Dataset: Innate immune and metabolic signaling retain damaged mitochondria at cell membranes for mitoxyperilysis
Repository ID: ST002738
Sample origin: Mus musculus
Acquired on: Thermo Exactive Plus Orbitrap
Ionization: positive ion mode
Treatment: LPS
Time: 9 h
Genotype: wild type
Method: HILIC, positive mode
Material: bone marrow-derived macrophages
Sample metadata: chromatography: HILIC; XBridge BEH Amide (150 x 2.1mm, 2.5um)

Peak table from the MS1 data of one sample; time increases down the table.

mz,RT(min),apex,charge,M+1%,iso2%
124.0869,42.28,1.0e6,-,-,-
111.0915,42.33,1.7e6,1,7,-
113.1072,42.33,5.5e5,1,7,-
239.0810,42.33,2.4e5,-,-,-
184.1806,42.37,2.2e5,-,-,-
125.1072,42.49,1.3e6,1,9,-
122.0963,42.57,2.5e6,1,7,-
238.1908,42.77,5.9e5,1,14,-
210.1597,42.77,4.6e5,1,13,-
790.5559,42.77,2.3e5,-,-,-
209.2009,42.98,6.4e5,1,14,-
195.1853,43.02,1.7e6,1,13,-
181.1696,43.14,1.7e6,1,12,-
274.2732,43.14,1.7e6,1,16,-
167.1540,43.26,2.8e6,1,10,-
246.2421,43.30,7.8e5,1,13,-
266.2219,43.30,3.6e5,1,12,-
153.1385,43.34,2.6e6,1,10,-
242.2836,43.43,1.0e6,1,18,-
529.8891,43.47,3.1e5,-,-,-
218.2110,43.59,3.6e5,1,15,-
181.1697,43.83,5.8e5,1,13,-
124.0868,43.87,1.4e6,-,-,-
123.0790,43.87,4.3e5,-,-,-
167.1540,44.12,1.2e6,-,-,-
